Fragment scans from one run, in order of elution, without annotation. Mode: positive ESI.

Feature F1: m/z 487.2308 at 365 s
142.9383 1
227.1302 1
228.1121 1
250.1871 1
263.1483 1
266.1771 1
319.2273 1
367.2870 2
383.2760 1
405.2744 1
407.2753 1
408.2928 1
460.2742 1
485.2104 3
487.2308 100

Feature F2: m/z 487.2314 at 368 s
85.1037 2
89.0579 2
149.1277 1
163.1100 1
177.1065 1
201.0793 2
239.1512 2
240.1509 2
257.2430 2
286.2355 1
294.9209 2
336.2086 2
367.2968 1
401.2703 1
407.2816 2
407.3326 13
408.3383 4
445.2713 1
451.3402 1
467.8036 2
485.1998 2
487.2317 100

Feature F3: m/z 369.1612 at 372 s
154.9346 14
176.0353 12
185.0818 10
192.8756 8
192.9546 3
207.1181 10
220.1628 9
256.2596 6
268.2690 15
270.1798 7
280.9166 13
285.0709 6
351.1512 22
351.1836 18
352.1477 9
357.8447 3
362.2498 11
367.2291 11
369.1606 100

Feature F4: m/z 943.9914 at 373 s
233.0770 6
270.1790 4
283.2692 4
284.0810 5
295.2335 4
391.1803 4
519.3013 5
525.2430 27
531.2570 12
531.2928 5
532.2605 5
533.2484 5
569.2656 4
599.3799 4
620.3698 5
681.4640 6
692.3716 5
702.9062 5
777.3528 5
784.3856 5
832.6802 6
943.9929 100

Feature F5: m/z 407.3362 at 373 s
89.0596 14
112.0380 20
133.0837 40
135.1084 23
172.9452 25
177.1166 14
184.0722 21
213.2215 20
221.1385 32
239.1494 36
240.1524 23
257.2478 23
302.2749 16
305.1771 25
327.1829 21
340.8683 20
343.8047 15
369.1679 18
373.1785 17
387.2510 14
405.2994 21
407.3390 100

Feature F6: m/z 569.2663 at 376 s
189.0434 2
207.0547 2
225.1523 2
233.0690 6
243.1619 2
251.0784 3
269.1792 2
277.0941 2
287.1895 3
313.2033 3
331.2167 3
357.2280 2
375.2442 3
376.2399 1
401.2564 3
419.2714 3
445.2823 7
446.2909 2
489.3100 18
490.3116 6
567.2153 2
569.2670 100

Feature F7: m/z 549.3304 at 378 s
89.0613 8
165.0888 6
169.0612 6
177.1070 12
178.1122 7
232.1352 6
257.2460 6
277.0818 6
316.8006 6
326.1292 5
385.7066 5
451.3630 100
452.3641 32
468.3907 34
469.3838 22
473.3477 55
526.3218 10
527.1616 5
531.3331 6
547.3098 6
547.3510 8
547.6653 5

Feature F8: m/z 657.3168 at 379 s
189.0413 7
207.0558 3
233.0697 12
251.0802 6
259.0853 6
269.1805 2
277.0966 9
287.1857 3
303.1017 3
357.2334 4
375.2383 4
419.2726 3
420.2715 3
489.3135 3
533.3215 2
533.3525 4
561.3979 77
562.3964 25
563.4109 3
577.3603 17
655.2957 2
657.3207 100

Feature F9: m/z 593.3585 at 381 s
97.1035 9
133.0838 11
169.1234 6
240.1519 5
282.1418 7
317.3433 6
327.2066 9
335.1834 7
348.1456 7
379.7982 7
406.1087 8
436.7563 6
484.7943 8
495.3865 77
496.3925 14
512.4202 26
513.4149 9
517.3714 100
517.4304 6
530.8693 6
584.9354 6
589.5852 6

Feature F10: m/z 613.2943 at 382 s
105.0701 31
147.1141 26
193.1809 21
225.1665 27
270.8369 17
298.0039 20
351.2015 19
360.4031 27
360.8368 26
392.1768 21
403.8230 19
414.2024 18
419.2917 22
428.9191 21
441.9131 22
484.2703 19
489.3146 17
527.8343 18
533.3427 21
610.2715 20
611.5881 22
613.2931 100

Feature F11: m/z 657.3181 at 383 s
97.0628 11
107.0861 9
192.0428 10
259.0810 12
277.0929 9
287.1980 10
309.2344 10
317.1888 9
321.1197 10
359.2253 10
393.2262 10
401.2550 11
445.2512 9
481.0121 10
489.3135 11
533.3341 12
561.3965 54
562.4021 44
577.3720 29
600.9819 9
655.4015 11
657.3163 100

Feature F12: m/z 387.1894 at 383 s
207.1028 64
208.9671 43
239.0924 51
272.1606 45
275.9151 53
278.1274 68
297.0742 44
300.0689 50
303.1804 30
311.8252 52
326.3454 58
327.1904 49
329.8888 40
335.1881 39
339.8632 54
366.2120 47
368.8533 55
370.8963 67
377.8834 39
384.6852 98
385.2133 39
387.1856 100

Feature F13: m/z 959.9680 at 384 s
197.0778 35
303.1006 28
337.2350 27
347.2349 28
365.2306 30
375.0884 27
375.8940 30
428.8395 40
484.8262 31
501.3194 44
509.4567 36
537.7333 45
569.9208 31
587.2591 38
644.0460 29
656.7153 32
724.5366 27
781.5201 34
781.5796 34
802.5164 34
857.3849 31
959.9623 100

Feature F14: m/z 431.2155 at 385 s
130.9980 12
191.1433 14
206.0554 9
213.2248 8
222.1624 10
224.0947 12
251.0858 11
283.0899 12
297.9018 10
298.2726 23
320.8295 9
335.1873 9
346.7345 12
380.2430 12
385.0152 12
399.2069 10
402.1859 12
414.2350 15
428.7714 12
429.2774 13
429.3213 37
431.2151 100

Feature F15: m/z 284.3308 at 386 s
76.0437 2
85.1080 2
111.1146 1
113.0917 1
127.1043 2
138.1384 2
177.1619 1
196.1841 1
199.1623 2
223.0182 2
231.0529 1
247.2557 3
262.9211 1
265.2595 2
266.2955 2
266.9134 1
268.2566 1
269.2547 2
272.1915 1
284.3315 100

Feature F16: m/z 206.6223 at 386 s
105.0359 28
135.1168 24
141.0184 24
149.0107 31
163.1460 24
167.0242 47
186.0892 36
186.1109 100
188.9803 26
189.9999 18
195.1139 24

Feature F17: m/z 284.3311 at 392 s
97.0665 3
117.0914 2
125.1283 3
130.0916 5
135.1219 4
153.1296 3
157.1151 3
167.1424 3
191.1807 3
241.1281 3
248.2399 3
263.1314 4
265.2455 5
284.3326 100

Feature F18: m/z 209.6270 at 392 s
85.0699 29
97.1069 47
99.1176 16
121.1016 64
131.0035 45
141.1236 29
149.0126 36
149.1317 35
186.1116 40
191.1790 100
192.0785 27
198.1175 84

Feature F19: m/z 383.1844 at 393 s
118.0813 2
133.0814 4
133.1034 2
142.9373 7
196.1270 2
197.1277 2
303.2301 3
360.2072 1
364.2277 2
381.2266 2
381.2565 3
383.1833 100

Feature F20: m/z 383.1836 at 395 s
142.9417 7
195.1247 5
256.9935 3
279.1968 4
297.2361 3
298.8974 2
303.2312 2
324.3264 2
338.8400 3
342.2407 2
383.1824 100

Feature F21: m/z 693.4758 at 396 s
98.9953 2
186.1514 2
195.2137 2
254.1065 2
271.1997 2
351.2595 2
355.2657 2
363.2538 2
383.1846 3
387.1472 2
395.2870 1
404.2993 1
463.3117 1
473.2890 2
483.5248 2
512.4863 2
578.2994 2
671.3950 2
673.5012 2
691.3932 2
691.4557 2
693.4742 100

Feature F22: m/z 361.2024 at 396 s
233.0661 3
281.2446 100
281.3431 3
282.2092 4
282.2455 24
283.2545 4
327.1739 4
328.1981 6
344.0135 6
359.2048 5
359.2423 8

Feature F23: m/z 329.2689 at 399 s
81.0697 28
86.0977 27
95.0179 21
121.1011 31
124.1148 16
135.1148 20
140.1212 26
219.2115 44
234.2304 25
237.2226 100
238.2239 19
239.2236 14
255.2378 13
266.9095 16
285.1443 24
286.9813 16
312.2610 21
313.2065 15
327.2098 23
327.2258 20
327.3881 13
329.2697 62

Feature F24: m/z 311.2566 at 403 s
109.0998 27
125.0970 13
149.0133 16
177.1232 19
250.9816 24
253.1812 16
257.0765 18
265.2310 17
291.1600 10
293.2151 17
309.1247 21
309.1690 15
311.2522 100

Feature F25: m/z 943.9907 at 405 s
179.1050 18
329.1985 18
351.2507 32
360.2608 14
421.1949 19
471.2313 13
479.1386 16
487.2512 14
537.3505 13
548.2868 13
588.2476 13
618.1335 14
647.1280 17
655.4256 13
695.5521 18
770.2090 18
805.3878 14
825.4064 17
866.3797 17
941.5607 22
941.6442 25
943.9817 100

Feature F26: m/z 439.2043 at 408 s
251.1730 8
253.1793 11
269.1775 9
271.1948 17
272.2007 9
281.1757 7
289.2044 15
297.2182 7
305.1964 10
307.2138 12
315.2189 23
333.2335 9
341.2354 21
357.2484 9
359.2540 40
360.2473 18
377.2578 14
421.1956 84
422.1940 15
429.6778 7
431.2002 7
439.2035 100

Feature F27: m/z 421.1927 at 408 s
140.1154 16
179.1641 14
221.1218 15
223.1432 20
242.1517 14
253.1807 17
254.1971 18
269.1792 20
287.1879 21
289.2059 34
305.1989 17
308.2198 16
315.2185 27
315.2478 18
325.2702 100
326.2754 46
341.2363 27
359.2466 54
360.2543 24
378.2484 15
405.2438 18
421.1988 69

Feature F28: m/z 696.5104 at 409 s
140.9675 16
228.1283 16
269.2363 20
287.1939 17
314.2666 100
328.1257 21
352.2567 17
357.3174 15
360.2523 14
399.0786 19
399.4306 19
421.1903 32
436.3229 15
439.2208 44
451.1454 16
483.2760 17
517.3187 12
591.3669 17
619.4119 20
647.4105 25
693.4400 20
694.4219 14

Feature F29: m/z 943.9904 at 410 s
193.1212 4
195.1049 4
253.1823 6
256.1294 5
280.1887 3
342.2409 4
399.1875 6
427.2039 16
451.5117 7
467.2400 4
479.1409 5
553.2749 4
592.3496 3
630.8972 4
640.6373 5
695.4449 4
707.4514 4
785.9901 4
850.1516 4
882.9261 4
923.5877 4
943.9949 100

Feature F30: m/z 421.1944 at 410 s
182.0800 31
197.2349 32
215.0625 33
251.0901 28
251.1653 35
253.1773 60
255.1856 26
259.1587 25
271.1920 60
285.0990 24
288.8633 34
289.2227 28
290.2092 25
307.2181 42
316.2236 31
325.2715 100
326.2790 44
335.6739 26
350.8903 31
359.2452 100
360.2496 24
405.2268 25

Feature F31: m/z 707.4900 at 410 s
89.0679 6
221.0513 7
239.2451 8
249.0184 6
315.2172 7
319.1521 6
321.2585 6
326.2733 7
333.8527 6
388.2904 6
407.1448 7
455.1930 6
459.6943 11
465.1548 6
465.2206 6
471.1720 6
513.1674 6
537.1073 6
567.3247 5
625.3270 10
705.4602 8
707.4913 100

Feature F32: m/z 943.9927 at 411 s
190.1002 10
210.9352 11
250.9068 7
253.1875 8
289.2053 10
339.2092 10
340.2835 10
427.2163 11
440.8209 6
471.2458 7
471.3823 6
486.3293 6
577.3368 10
601.3448 9
658.6309 7
710.4098 11
742.1049 9
785.9346 8
849.4918 6
941.6760 6
942.0133 7
943.9978 100

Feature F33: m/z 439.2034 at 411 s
194.9062 19
215.2027 18
227.1256 16
241.1152 11
271.1938 22
289.2083 30
302.8718 16
307.2088 15
315.2191 24
315.9368 16
316.2190 17
359.2419 34
361.3368 27
410.2092 15
421.1941 29
421.4517 13
422.1659 13
423.2318 14
423.3155 11
437.1766 14
437.3075 14
439.2038 100

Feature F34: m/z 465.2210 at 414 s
133.0892 6
251.1667 6
253.1847 7
269.1769 6
271.1942 21
283.1764 15
289.2073 9
315.2201 16
333.2296 5
359.2479 16
360.2594 5
369.2985 43
370.3025 11
377.2584 5
383.3120 45
384.3199 14
385.2662 15
403.2739 27
404.2746 10
449.2562 26
463.3027 4
465.2183 100

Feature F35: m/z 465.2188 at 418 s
173.0766 9
175.1476 7
181.0569 8
234.9327 9
269.1715 9
271.1923 47
287.1914 11
289.2068 11
312.3752 8
315.2187 14
316.2230 9
341.2792 8
359.2466 22
360.2514 7
369.2988 95
370.3040 21
383.3127 8
385.2626 23
385.3020 7
403.2668 34
449.2562 38
465.2217 100

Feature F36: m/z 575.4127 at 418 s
182.0866 3
201.0513 3
259.1319 3
297.2289 3
311.2253 3
334.1265 3
359.2431 5
369.3156 3
375.1630 3
377.1820 3
397.3475 7
409.2215 3
465.2348 4
482.2453 3
496.4195 3
509.2544 6
515.2651 6
516.2662 3
517.2753 3
559.3926 3
570.4935 3
575.4117 100

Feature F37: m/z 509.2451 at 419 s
207.0582 2
251.1702 3
253.1834 8
269.1765 2
271.1936 12
272.2016 3
287.1876 3
289.2081 2
297.2048 4
303.1796 5
315.2191 5
341.2343 5
359.2461 12
360.2489 2
377.2518 2
385.2546 2
403.2767 12
429.2907 7
430.2885 2
447.2997 18
507.4921 3
509.2444 100

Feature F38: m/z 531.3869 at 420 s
99.0818 3
135.0843 3
213.2266 3
253.0380 3
267.1591 3
303.1847 5
303.2581 3
377.2287 3
379.1162 2
387.2592 5
449.2597 3
471.2406 4
493.3418 3
495.3789 4
511.2485 4
513.3828 6
513.5994 3
529.2216 6
529.2679 3
529.3190 3
529.3534 7
531.3864 100

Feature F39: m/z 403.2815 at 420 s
123.0386 10
229.2124 14
237.2648 7
247.1015 2
255.2270 10
289.1343 9
303.1718 6
321.1964 5
339.2103 7
365.3184 5
385.1104 7
389.2744 13
398.9021 4
400.3127 7
401.0472 4
401.2212 6
401.3003 30
403.2808 100

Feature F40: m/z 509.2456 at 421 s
233.0818 2
251.0803 3
251.1650 2
253.1823 8
269.1802 3
271.1939 13
287.1917 4
289.2039 9
297.2108 3
307.2130 3
315.2199 6
333.2379 2
341.2383 3
359.2466 7
385.2632 3
403.2711 5
404.2733 2
429.2915 12
430.2888 5
447.2976 17
448.3053 4
509.2457 100

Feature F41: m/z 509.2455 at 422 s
251.1676 4
253.1887 10
269.1820 4
271.1929 10
287.1934 3
289.2038 15
290.2036 3
297.2083 5
307.2155 2
315.2215 5
316.2223 4
341.2414 2
359.2457 8
377.2535 2
385.2598 4
403.2717 9
404.2825 2
429.2873 14
430.2875 4
447.2952 16
448.3012 7
509.2461 100

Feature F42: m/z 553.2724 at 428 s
233.0687 4
251.0819 6
251.1677 3
253.1826 3
271.1916 8
287.1898 4
289.2061 5
297.2112 5
299.2007 9
315.1794 3
315.2179 9
316.2241 3
359.2430 4
385.2647 5
403.2730 5
429.2983 4
430.2907 3
447.2971 4
473.3155 25
474.3141 6
475.3216 3
553.2706 100

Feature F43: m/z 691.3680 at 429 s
239.0850 1
243.1275 1
283.1127 1
287.1437 1
297.0881 1
349.2600 1
391.2821 1
439.3574 1
527.3894 1
571.4176 10
571.4881 1
572.4233 4
588.4345 1
589.4542 1
590.4466 1
591.4352 1
603.3108 1
603.3831 1
611.4022 1
612.4536 1
689.4538 1
691.3664 100

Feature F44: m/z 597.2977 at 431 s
189.0419 6
207.0484 4
233.0735 9
251.0795 7
272.2063 3
277.0914 6
289.2043 5
297.2102 3
341.2402 5
342.2415 3
359.2435 5
377.2510 3
385.2651 5
403.2671 4
429.3018 3
447.2997 3
473.3131 9
474.3119 3
517.3423 22
518.3446 7
595.3910 3
597.2977 100

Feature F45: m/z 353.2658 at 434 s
95.0885 74
157.9746 39
169.0968 56
182.1120 38
313.2088 64
317.2010 60
328.1866 36
329.1906 69
331.2956 100
349.1379 29

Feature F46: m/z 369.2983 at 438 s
105.0669 4
198.0081 3
277.0665 1
280.9275 2
307.2328 3
317.2036 4
319.2244 1
326.2757 3
337.2031 3
340.2242 5
341.1360 2
351.2894 3
367.1707 2
367.2827 13
369.2945 100

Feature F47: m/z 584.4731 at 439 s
133.0853 18
135.1008 18
177.1129 20
185.0430 20
211.2092 27
283.0547 18
291.1581 18
304.2262 25
305.2371 22
331.1902 15
337.9494 19
339.1646 21
353.2345 21
355.2054 22
355.8015 27
358.2251 19
439.1808 16
440.5142 24
501.3755 30
553.9233 20
568.4599 48
584.4814 100

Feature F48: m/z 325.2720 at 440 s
89.9095 3
117.0891 7
128.1495 8
162.9090 6
166.1279 3
194.0809 1
263.1557 5
293.2409 8
302.9501 6
317.1910 5
325.2719 100

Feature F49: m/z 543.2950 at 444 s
145.0489 5
276.8936 4
291.9786 5
298.9293 5
299.1262 4
309.1651 5
335.1145 5
365.3076 8
370.7938 5
388.2016 5
398.2662 6
423.3412 27
424.3499 6
445.1863 5
485.2461 4
498.2387 4
501.1751 4
506.2466 4
509.4968 6
517.3625 5
526.8222 4
543.2948 100

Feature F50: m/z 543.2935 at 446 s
133.1012 7
196.8794 3
261.1859 9
262.9498 8
276.0359 5
313.1287 8
316.9371 6
344.8872 2
365.3025 14
389.8575 12
407.9694 10
423.3412 50
424.3640 3
446.8633 5
461.2161 4
489.3653 6
507.4839 11
537.9808 10
540.3669 7
541.1412 7
541.3817 6
543.2938 100

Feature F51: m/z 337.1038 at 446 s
139.1481 14
175.1282 7
247.1684 11
321.3061 14
337.1017 100

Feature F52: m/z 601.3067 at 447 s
101.0974 16
259.0300 12
272.8868 14
283.0501 13
307.0797 16
309.2779 12
313.2107 18
315.1139 13
319.1957 24
319.2607 15
320.2046 21
331.8687 15
337.1987 18
338.2076 33
353.1804 17
355.2232 42
378.0640 12
425.2673 12
465.2598 13
596.0114 20
599.4324 36
601.3152 100

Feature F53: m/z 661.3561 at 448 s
117.0909 4
215.1510 4
239.0888 4
291.2084 4
325.2860 3
333.2060 4
363.3336 6
389.2623 4
394.2199 4
430.2791 3
490.7702 4
519.3248 4
541.4086 11
542.4124 5
557.4048 6
581.3954 4
603.8450 3
615.3955 3
659.2790 4
659.4974 4
659.5430 4
661.3590 100

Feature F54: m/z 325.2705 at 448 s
185.0148 15
199.0618 17
203.0175 15
257.1453 5
272.8895 12
301.1211 14
303.1234 14
307.1891 13
307.9024 20
325.2692 100

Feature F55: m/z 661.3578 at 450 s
196.1196 8
222.0679 9
233.1134 8
275.1547 9
283.1241 11
313.2015 8
393.2410 8
395.3174 6
397.3333 7
410.8087 10
430.3403 7
439.2360 7
470.3629 8
485.3973 7
541.4060 42
581.5224 6
613.3459 6
621.4240 7
659.4363 11
659.4728 13
659.5844 6
661.3585 100

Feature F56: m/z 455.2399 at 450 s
179.1813 18
186.9943 34
233.1502 24
234.0597 15
234.1709 4
240.9165 21
318.1816 28
320.8725 20
325.2015 13
327.2264 21
331.2269 14
353.8339 30
376.8168 32
410.8581 25
413.1167 26
421.3145 25
435.3969 34
453.1316 21
453.3214 13
453.3958 30
455.2419 100

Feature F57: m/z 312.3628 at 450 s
200.1753 12
239.2392 4
252.2381 6
275.1461 8
279.2665 8
294.1905 10
296.2668 3
312.3644 100

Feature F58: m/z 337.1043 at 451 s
101.0547 2
134.0189 6
185.0081 2
228.0938 8
231.2154 5
276.8434 7
309.8634 8
334.3219 3
335.2181 10
335.2633 10
335.3246 14
337.1073 100

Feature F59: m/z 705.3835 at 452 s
133.0854 9
196.1394 4
276.1622 7
338.1195 4
341.3018 5
367.2806 5
405.2919 4
430.0585 7
437.1855 5
439.2086 4
444.9575 4
459.3195 7
465.2888 5
467.2363 8
572.6178 7
585.4415 7
586.4293 4
671.9109 7
683.2662 5
703.3914 4
703.4510 7
705.3835 100

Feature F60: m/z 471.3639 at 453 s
114.0689 12
200.9349 10
215.0222 8
233.1717 3
245.1404 16
295.1944 17
314.7190 13
317.2046 17
386.2006 8
391.3383 9
410.7793 2
412.3161 7
413.2628 14
419.2200 9
453.3487 6
461.2094 7
471.3650 100

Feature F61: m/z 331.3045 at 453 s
149.0572 39
149.1054 13
160.1296 30
167.1098 22
234.0960 15
295.1981 23
296.1866 6
296.2975 6
308.8997 23
313.2001 18
313.2923 16
314.2074 9
315.2336 6
329.2146 16
331.3046 100

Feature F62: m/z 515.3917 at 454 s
131.0667 5
189.1117 5
227.1248 3
256.2618 5
262.0619 4
350.8338 4
361.2323 3
371.2653 4
381.2216 5
437.3015 4
464.2392 4
468.3008 7
477.9683 1
487.2930 4
495.3375 5
495.3882 5
496.1686 3
496.3617 2
513.3649 11
515.3923 100

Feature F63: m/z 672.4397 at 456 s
89.0642 8
222.1852 6
259.1216 7
276.1583 6
276.2377 6
289.1609 5
347.1736 4
371.2459 5
379.1238 5
429.2900 4
469.3560 5
485.2906 5
488.3330 4
506.9290 4
515.3649 4
631.0338 4
644.0555 4
654.5168 4
661.4508 6
661.9619 4
670.5338 12
672.4308 100

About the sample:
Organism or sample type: Homo sapiens
MS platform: maXis
This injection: material: facial skin swab; extract: ethanol-water 1:1; clinical group: healthy; method: C18 reverse phase, ESI positive, maXis
Data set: Shiseido skin samples
